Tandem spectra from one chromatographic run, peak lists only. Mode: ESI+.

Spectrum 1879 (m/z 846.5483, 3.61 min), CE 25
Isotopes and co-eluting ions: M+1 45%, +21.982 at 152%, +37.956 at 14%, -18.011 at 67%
184.0728|1000, 846.5406|65, 86.0967|60, 663.4555|56, 787.4600|44, 301.2399|26, 828.5361|26

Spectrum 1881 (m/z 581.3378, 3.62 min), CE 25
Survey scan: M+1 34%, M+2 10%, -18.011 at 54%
581.3356|1000, 184.0725|27, 104.1068|12, 393.7937|10, 170.0151|9

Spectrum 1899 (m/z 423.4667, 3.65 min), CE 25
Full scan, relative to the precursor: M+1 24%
423.4663|1000, 105.8628|14, 105.8705|13, 229.1909|11, 236.9332|7

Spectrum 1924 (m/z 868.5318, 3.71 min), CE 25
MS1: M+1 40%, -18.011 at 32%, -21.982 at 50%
809.4459|1000, 685.4588|603, 184.0731|454, 86.0967|401, 146.9813|190, 667.4526|176, 625.4397|170, 557.3430|170, 681.3331|153, 541.3481|149, 721.3644|136, 609.3077|126, 499.3375|109, 623.4602|92, 597.3734|89, 665.3427|89, 301.2403|87, 623.3347|86, 345.2028|72, 513.2555|65, 791.4380|56, 169.8010|55, 144.9090|54, 511.3282|49

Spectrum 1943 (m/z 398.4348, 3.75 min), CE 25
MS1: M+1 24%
398.4347|1000, 301.2111|23, 85.0284|20, 308.9671|12

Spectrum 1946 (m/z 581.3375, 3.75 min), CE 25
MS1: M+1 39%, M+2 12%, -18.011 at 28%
581.3328|1000, 184.0727|92, 174.8862|54, 164.9205|52, 215.2116|47, 232.0282|43, 125.0287|43, 148.8760|40, 219.7849|40

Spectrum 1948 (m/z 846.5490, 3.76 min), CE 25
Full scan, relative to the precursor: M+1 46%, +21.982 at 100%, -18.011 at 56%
184.0728|1000, 846.5405|80, 86.0968|75, 663.4662|46, 787.4508|34, 478.3301|29, 718.4205|28, 549.4825|26, 125.0000|21

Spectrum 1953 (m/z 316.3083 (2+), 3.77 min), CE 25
492.4737|1000, 140.1431|305, 518.4897|258, 316.3101|227, 493.4774|214, 279.7643|66, 519.4914|47, 227.6164|43, 492.3912|36, 450.4240|32, 280.2664|32, 301.2295|31, 84.0812|25

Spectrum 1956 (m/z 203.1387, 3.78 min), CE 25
203.1377|1000, 144.0650|118, 98.0601|106, 116.0701|62, 158.1283|26, 88.0869|20, 185.1289|18, 100.0387|18, 147.0793|13

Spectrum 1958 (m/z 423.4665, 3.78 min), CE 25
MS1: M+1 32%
423.4662|1000, 301.2171|27, 144.8995|19, 192.0112|18, 372.8840|17, 108.0360|17, 328.8649|14

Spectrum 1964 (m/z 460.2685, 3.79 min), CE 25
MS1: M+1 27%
119.0855|1000, 135.0802|283, 415.2104|59, 281.1381|56, 301.2346|40, 129.0545|38, 313.2736|28

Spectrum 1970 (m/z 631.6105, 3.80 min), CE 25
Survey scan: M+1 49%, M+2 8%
631.6097|1000, 140.1434|45, 518.4893|40, 301.2289|15, 349.2130|13, 160.0256|12, 110.9383|12, 420.8776|12, 94.8753|11, 262.8882|11

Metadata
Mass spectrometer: Thermo Q Exactive Plus Orbitrap
Sample: method: positive mode, reversed phase C18; run type: pooled QC; chromatography: Reversed phase; ACQUITY UPLC CSH C18 (100 x 2.1mm,1.7um); material: Liver
Dataset: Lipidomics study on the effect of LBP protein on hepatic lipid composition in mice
